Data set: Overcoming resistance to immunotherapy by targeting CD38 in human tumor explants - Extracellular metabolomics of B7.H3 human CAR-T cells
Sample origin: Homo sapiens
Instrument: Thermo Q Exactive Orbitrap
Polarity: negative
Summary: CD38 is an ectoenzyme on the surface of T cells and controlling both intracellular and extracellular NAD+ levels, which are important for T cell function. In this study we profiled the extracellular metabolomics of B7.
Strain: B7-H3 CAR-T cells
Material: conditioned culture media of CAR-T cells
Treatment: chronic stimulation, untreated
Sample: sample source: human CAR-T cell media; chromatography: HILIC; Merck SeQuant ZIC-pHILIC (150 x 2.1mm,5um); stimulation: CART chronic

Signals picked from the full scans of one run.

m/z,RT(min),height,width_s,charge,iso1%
336.074,10.12,4.2e5,10,1,20
351.074,10.12,3.6e5,16,-,-
381.030,10.12,3.2e5,23,-,-
341.058,10.12,3.1e5,7,-,-
306.063,10.12,2.9e5,12,-,-
333.074,10.12,2.5e5,7,-,-
164.047,10.12,2.3e5,13,-,-
194.004,10.12,2.2e5,14,-,-
336.109,10.14,2.2e6,10,-,-
395.063,10.14,6.7e5,19,-,-
229.011,10.14,6.0e5,9,-,-
506.121,10.14,2.1e5,7,-,-
346.007,10.16,1.2e6,15,1,13
338.021,10.16,3.7e5,10,-,-
442.962,10.16,3.4e5,15,-,-
199.024,10.16,3.0e5,27,-,-
364.985,10.18,5.3e5,13,-,-
248.038,10.18,2.1e5,16,-,-
166.014,10.19,2.2e6,9,1,9
122.024,10.19,2.0e6,9,1,5
111.008,10.19,1.5e6,9,-,-
308.098,10.19,8.6e5,9,1,14
256.046,10.19,7.2e5,12,-,-
345.011,10.19,3.1e5,14,-,-
285.095,10.19,2.9e5,10,-,-
291.035,10.19,2.7e5,39,-,-
268.029,10.21,2.2e6,16,-,-
127.999,10.21,1.4e6,38,-,-
390.981,10.21,1.4e6,57,-,-
322.044,10.21,1.0e6,15,-,-
154.947,10.21,7.2e5,67,-,-
267.033,10.21,5.9e5,14,-,-
389.985,10.21,4.0e5,42,-,-
329.120,10.21,3.4e5,9,-,-
243.014,10.21,3.2e5,13,-,-
100.988,10.21,2.6e5,44,-,-
226.030,10.21,2.4e5,9,-,-
367.075,10.21,2.1e5,20,-,-
351.102,10.23,2.2e6,12,1,14
186.038,10.23,2.0e6,14,1,9
190.052,10.23,3.8e5,17,-,-
202.012,10.23,2.5e5,14,-,-
538.147,10.23,2.4e5,8,-,-
506.172,10.23,2.4e5,13,-,-
166.998,10.23,2.0e5,8,-,-
373.084,10.25,3.5e5,10,-,-
164.051,10.25,2.8e5,15,-,-
296.086,10.25,2.0e5,7,-,-
371.046,10.27,3.2e5,17,-,-
85.029,10.29,2.1e6,10,-,-
378.065,10.29,7.8e5,12,-,-
253.032,10.29,7.7e5,10,-,-
316.065,10.29,6.2e5,10,-,-
355.051,10.29,4.4e5,13,-,-
396.076,10.29,3.7e5,10,1,33
193.035,10.29,2.8e5,12,-,-
411.059,10.29,2.7e5,14,-,-
533.135,10.29,2.5e5,20,-,-
262.056,10.29,2.4e5,12,-,-
298.054,10.29,2.1e5,8,-,-
172.958,10.31,2.4e6,66,-,-
76.970,10.31,1.5e6,105,-,-
208.028,10.31,9.1e5,16,-,-
232.924,10.31,4.7e5,54,-,-
109.029,10.31,3.2e5,10,-,-
340.026,10.31,2.8e5,8,-,-
338.044,10.31,2.5e5,17,-,-
165.053,10.31,2.4e5,16,-,-
466.131,10.31,2.1e5,8,-,-
219.050,10.33,6.4e5,10,-,-
381.083,10.33,6.4e5,10,-,-
374.053,10.33,3.4e5,30,-,-
274.002,10.33,2.4e5,16,-,-
296.037,10.35,8.2e5,18,-,-
219.033,10.35,2.3e5,36,-,-
147.023,10.37,3.6e5,20,-,-
306.968,10.37,2.6e5,14,-,-
339.056,10.39,3.5e5,16,-,-
129.013,10.39,3.4e5,16,-,-
361.017,10.41,1.4e6,9,1,16
365.053,10.41,7.8e5,23,-,-
258.038,10.41,3.9e5,10,-,-
619.038,10.41,3.4e5,12,-,-
103.028,10.41,2.2e5,27,-,-
427.011,10.41,2.1e5,10,-,-
295.995,10.41,2.0e5,13,-,-
96.977,10.43,8.3e5,30,-,-
168.990,10.43,4.1e5,10,-,-
146.975,10.43,3.6e5,18,-,-
113.005,10.43,3.4e5,6,-,-
333.027,10.43,3.0e5,14,-,-
436.053,10.43,2.9e5,15,-,-
504.033,10.43,2.7e5,13,-,-
655.059,10.43,2.3e5,10,-,-
319.047,10.44,3.9e5,13,-,-
637.049,10.44,3.6e5,12,-,-
191.007,10.44,3.5e5,20,-,-
439.012,10.44,3.5e5,16,-,-
301.017,10.44,3.2e5,12,-,-
380.051,10.44,2.5e5,15,-,-
601.069,10.44,2.4e5,15,-,-
366.989,10.44,2.1e5,16,-,-
189.004,10.44,2.0e5,28,-,-
71.014,10.46,2.1e6,16,-,-
487.020,10.46,1.8e6,15,1,16
217.016,10.46,1.7e6,17,1,6
347.042,10.46,1.0e6,17,1,13
147.036,10.46,7.3e5,17,-,-
381.048,10.46,7.0e5,23,-,-
293.996,10.46,6.1e5,22,-,-
91.022,10.46,6.0e5,525,-,-
216.019,10.46,4.8e5,17,-,-
486.023,10.46,4.6e5,15,-,-
116.983,10.46,4.0e5,28,-,-
173.026,10.46,4.0e5,16,-,-
219.175,10.46,3.8e5,509,-,-
299.038,10.46,3.6e5,18,-,-
129.038,10.46,2.8e5,6,-,-
312.007,10.46,2.7e5,13,-,-
164.980,10.46,2.6e5,14,-,-
378.036,10.46,2.1e5,22,-,-
294.993,10.48,2.2e6,21,-,-
405.028,10.48,1.4e6,16,-,-
363.037,10.48,1.0e6,22,-,-
505.030,10.48,9.4e5,13,1,23
245.030,10.48,8.7e5,13,-,-
313.003,10.48,8.7e5,20,-,-
559.059,10.48,8.0e5,12,-,-
520.990,10.48,6.3e5,13,1,29
113.005,10.48,5.1e5,10,-,-
362.041,10.48,3.8e5,15,-,-
228.051,10.48,3.6e5,16,-,-
250.986,10.48,3.5e5,21,-,-
558.062,10.48,3.3e5,12,-,-
418.043,10.48,3.2e5,22,-,-
523.040,10.48,2.8e5,6,-,-
599.018,10.48,2.5e5,10,-,-
513.016,10.48,2.2e5,9,-,-
457.023,10.48,2.1e5,12,-,-
421.002,10.48,2.1e5,16,-,-
253.049,10.48,2.0e5,6,-,-
364.057,10.48,2.0e5,21,-,-
629.698,10.48,2.0e5,20,-,-
441.049,10.50,1.7e6,14,1,16
343.028,10.50,1.1e6,18,1,23
502.979,10.50,1.0e6,13,1,28
147.033,10.50,9.2e5,6,-,-
191.027,10.50,8.3e5,20,-,-
361.038,10.50,7.6e5,17,-,-
147.037,10.50,6.8e5,9,-,-
129.014,10.50,5.7e5,12,-,-
208.046,10.50,5.6e5,16,-,-
129.023,10.50,4.6e5,16,-,-
235.045,10.50,3.9e5,9,-,-
461.023,10.50,3.3e5,15,-,-
446.074,10.50,2.6e5,10,-,-
204.998,10.50,2.2e5,15,-,-
171.139,10.50,2.1e5,21,-,-
293.012,10.50,2.1e5,14,-,-
423.039,10.52,2.4e6,15,-,-
105.019,10.52,1.9e6,17,-,-
443.013,10.52,1.7e6,13,1,22
130.998,10.52,1.3e6,17,-,-
281.027,10.52,7.6e5,17,-,-
251.017,10.52,5.2e5,15,-,-
168.954,10.52,2.8e5,16,-,-
173.957,10.52,2.6e5,16,-,-
583.059,10.52,2.1e5,16,-,-
83.014,10.54,2.3e6,18,1,6
213.001,10.54,5.8e5,17,-,-
475.007,10.54,4.1e5,7,-,-
369.043,10.54,3.5e5,5,-,-
276.972,10.54,3.4e5,8,-,-
117.997,10.54,3.1e5,10,-,-
406.992,10.54,2.0e5,6,-,-
73.029,10.56,1.9e6,27,-,-
453.025,10.56,1.3e6,7,-,-
95.980,10.56,1.1e6,102,-,-
387.053,10.56,8.6e5,7,-,-
431.043,10.56,7.8e5,7,-,-
471.035,10.56,7.3e5,6,-,-
166.043,10.56,6.1e5,17,-,-
501.022,10.56,5.5e5,7,-,-
421.038,10.56,3.9e5,9,-,-
251.003,10.56,3.1e5,22,-,-
341.072,10.56,3.0e5,45,-,-
413.032,10.56,2.8e5,8,-,-
228.996,10.56,2.7e5,8,-,-
152.035,10.56,2.7e5,20,-,-
263.017,10.56,2.7e5,15,-,-
449.053,10.56,2.5e5,10,-,-
151.984,10.58,1.9e6,10,-,-
129.014,10.58,4.9e5,15,-,-
175.984,10.58,4.0e5,19,-,-
74.007,10.58,3.6e5,8,-,-
346.046,10.58,2.5e5,21,-,-
630.199,10.58,2.4e5,7,-,-
129.025,10.58,2.4e5,22,-,-
294.082,10.58,2.3e5,9,-,-
247.030,10.60,2.2e6,9,-,-
399.041,10.60,5.7e5,13,-,-
417.051,10.60,4.7e5,8,-,-
439.029,10.60,3.6e5,6,-,-
265.056,10.60,3.4e5,8,-,-
440.997,10.60,3.0e5,10,-,-
233.077,10.60,2.8e5,9,-,-
249.026,10.60,2.5e5,10,-,-
243.007,10.60,2.0e5,6,-,-
424.041,10.62,1.7e6,15,-,-
358.975,10.62,8.9e5,6,-,-
397.042,10.62,4.6e5,20,-,-
374.959,10.62,4.1e5,10,-,-
379.032,10.64,6.8e5,12,-,-
310.978,10.64,6.0e5,6,-,-
423.022,10.64,6.0e5,6,-,-
330.952,10.64,5.5e5,10,-,-
248.978,10.64,4.8e5,6,-,-
366.974,10.64,4.4e5,6,-,-
230.967,10.64,4.2e5,7,-,-
408.955,10.64,4.2e5,5,-,-
242.030,10.64,3.3e5,10,-,-
434.970,10.64,2.5e5,5,-,-
266.989,10.64,2.3e5,8,-,-
229.011,10.66,1.0e6,18,-,-
314.993,10.66,9.5e5,22,-,-
632.783,10.66,2.1e5,5,-,-
296.982,10.67,2.3e6,13,-,-
245.006,10.67,6.9e5,12,-,-
393.963,10.67,6.7e5,7,-,-
245.971,10.67,4.9e5,10,-,-
492.935,10.67,3.4e5,6,-,-
180.952,10.67,2.1e5,5,-,-
295.985,10.69,6.3e5,14,-,-
304.991,10.69,4.6e5,8,-,-
200.943,10.69,3.2e5,29,-,-
454.925,10.69,2.2e5,7,-,-
510.859,10.71,1.3e6,16,-,-
330.879,10.71,7.3e5,16,-,-
732.723,10.71,7.2e5,10,-,-
428.856,10.71,6.4e5,17,-,-
139.980,10.71,2.7e5,14,-,-
176.998,10.71,2.7e5,12,-,-
386.835,10.71,2.4e5,8,-,-
122.966,10.71,2.4e5,16,-,-
526.832,10.71,2.1e5,16,-,-
274.140,10.71,2.1e5,8,-,-
316.868,10.73,1.5e6,8,-,-
652.757,10.73,1.0e6,8,-,-
140.976,10.73,9.6e5,13,-,-
202.932,10.73,5.8e5,12,-,-
300.909,10.73,5.2e5,10,-,-
136.962,10.73,4.6e5,27,-,-
634.746,10.73,4.6e5,9,-,-
134.943,10.73,4.2e5,10,-,-
326.988,10.73,3.7e5,9,-,-
432.856,10.73,3.6e5,16,-,-
237.902,10.73,3.5e5,7,-,-
136.949,10.73,3.3e5,21,-,-
316.909,10.73,2.3e5,9,-,-
488.876,10.75,2.0e6,12,-,-
586.854,10.75,1.1e6,10,-,-
132.946,10.75,1.1e6,13,-,-
684.833,10.75,1.0e6,8,-,-
255.912,10.75,6.3e5,9,-,-
538.818,10.75,4.6e5,15,-,-
782.811,10.75,4.3e5,9,-,-
608.835,10.75,4.2e5,14,-,-
360.876,10.75,3.9e5,19,-,-
410.918,10.75,3.4e5,10,-,-
386.973,10.75,3.2e5,8,-,-
298.857,10.75,3.1e5,8,-,-
296.894,10.75,3.0e5,15,-,-
260.088,10.75,2.8e5,15,-,-
216.916,10.75,2.5e5,12,-,-
238.899,10.75,2.4e5,7,-,-
220.943,10.75,2.2e5,9,-,-
352.890,10.75,2.2e5,10,-,-
198.917,10.77,1.5e6,19,-,-
496.862,10.77,1.1e6,15,-,-
343.102,10.77,9.0e5,9,-,-
394.846,10.77,9.0e5,9,-,-
397.889,10.77,8.4e5,15,-,-
175.946,10.77,7.0e5,10,-,-
474.812,10.77,6.3e5,8,-,-
308.057,10.77,4.2e5,13,-,-
156.936,10.77,4.0e5,8,-,-
276.885,10.77,3.5e5,7,-,-
296.869,10.77,3.4e5,9,-,-
280.909,10.77,3.1e5,21,-,-
195.018,10.77,2.9e5,13,-,-
194.874,10.77,2.9e5,9,-,-
78.961,10.77,2.7e5,7,-,-
706.814,10.77,2.6e5,14,-,-
572.789,10.77,2.5e5,8,-,-
716.763,10.77,2.4e5,10,-,-
314.880,10.79,1.4e6,9,-,-
103.003,10.79,8.7e5,16,-,-
232.902,10.79,4.5e5,22,-,-
131.046,10.79,4.5e5,27,-,-
96.943,10.79,4.4e5,20,-,-
618.787,10.79,4.2e5,13,-,-
554.779,10.79,4.1e5,12,-,-
96.981,10.79,3.8e5,6,-,-
256.910,10.79,3.1e5,13,-,-
539.055,10.79,2.6e5,8,-,-
256.917,10.79,2.6e5,10,-,-
205.035,10.79,2.5e5,13,-,-
440.842,10.79,2.3e5,13,-,-
806.756,10.79,2.1e5,13,-,-
194.928,10.79,2.0e5,7,-,-
115.003,10.81,2.0e6,4,-,-
259.022,10.81,1.7e6,17,1,8
118.951,10.81,8.9e5,23,-,-
116.071,10.81,8.5e5,141,-,-
333.059,10.81,8.4e5,10,-,-
311.037,10.81,7.7e5,10,-,-
356.999,10.81,5.6e5,10,-,-
175.024,10.81,4.3e5,20,-,-
495.866,10.81,3.3e5,14,-,-
176.950,10.81,2.3e5,7,-,-
251.040,10.81,2.1e5,9,-,-
234.913,10.83,7.3e5,13,-,-
274.980,10.83,7.2e5,14,-,-
142.014,10.83,3.2e5,13,-,-
358.887,10.83,2.9e5,24,-,-
518.844,10.85,2.4e5,15,-,-
135.945,10.87,1.4e6,21,-,-
376.020,10.87,1.2e6,10,-,-
534.803,10.87,7.2e5,22,-,-
132.030,10.87,6.5e5,19,-,-
436.827,10.87,5.6e5,21,-,-
221.060,10.87,4.1e5,10,-,-
230.991,10.87,3.2e5,10,-,-
630.819,10.87,3.0e5,12,-,-
123.008,10.87,2.8e5,16,-,-
226.002,10.87,2.6e5,8,-,-
440.072,10.87,2.6e5,9,-,-
282.966,10.89,2.1e6,10,-,-
363.001,10.89,1.2e6,8,1,14
394.031,10.89,1.1e6,8,-,-
281.970,10.89,6.9e5,9,-,-
348.025,10.89,3.3e5,9,-,-
362.005,10.89,3.2e5,7,-,-
247.026,10.89,2.5e5,6,-,-
277.032,10.91,2.3e6,12,1,9
349.022,10.91,1.5e6,9,1,10
238.976,10.91,1.0e6,8,-,-
332.030,10.91,8.7e5,8,-,-
318.015,10.91,7.9e5,8,-,-
441.068,10.91,7.7e5,9,1,17
274.025,10.91,6.2e5,6,-,-
312.977,10.91,5.6e5,16,-,-
137.940,10.91,5.4e5,21,-,-
532.841,10.91,4.7e5,12,-,-
632.782,10.91,3.8e5,10,-,-
236.041,10.91,3.7e5,12,-,-
365.016,10.91,3.3e5,8,-,-
168.990,10.91,2.5e5,9,-,-
425.074,10.91,2.5e5,8,-,-
412.969,10.91,2.4e5,21,-,-
237.980,10.91,2.2e5,7,-,-
181.071,10.91,2.0e5,16,-,-
321.063,10.93,1.2e6,7,-,-
279.072,10.93,1.2e6,13,1,16
299.014,10.93,9.0e5,10,-,-
350.041,10.93,7.4e5,8,-,-
302.051,10.93,6.6e5,36,1,14
429.024,10.93,6.5e5,8,-,-
162.049,10.93,5.9e5,16,-,-
305.032,10.93,5.2e5,7,-,-
458.852,10.93,5.1e5,20,-,-
380.943,10.93,4.7e5,8,-,-
201.037,10.93,4.6e5,7,-,-
511.110,10.93,3.7e5,8,-,-
189.004,10.93,3.7e5,9,-,-
410.954,10.93,3.0e5,10,-,-
170.997,10.93,2.9e5,14,-,-
336.886,10.93,2.7e5,29,-,-
321.027,10.93,2.6e5,9,-,-
381.048,10.93,2.5e5,38,-,-
407.083,10.93,2.4e5,21,-,-
284.022,10.93,2.3e5,8,-,-
177.040,10.93,2.3e5,10,-,-
364.057,10.95,1.2e6,8,-,-
196.894,10.95,8.6e5,13,-,-
200.986,10.95,7.8e5,10,-,-
170.993,10.95,7.8e5,12,-,-
285.018,10.95,6.4e5,10,-,-
277.056,10.95,5.7e5,22,-,-
323.061,10.95,5.3e5,16,-,-
159.029,10.95,4.0e5,16,-,-
316.954,10.95,3.7e5,10,-,-
283.029,10.95,3.2e5,12,-,-
259.045,10.95,3.1e5,10,-,-
187.024,10.95,2.6e5,13,-,-
236.987,10.95,2.6e5,12,-,-
293.068,10.95,2.5e5,6,-,-
369.031,10.95,2.1e5,16,-,-
140.983,10.97,1.4e6,10,-,-
379.068,10.97,1.1e6,9,-,-
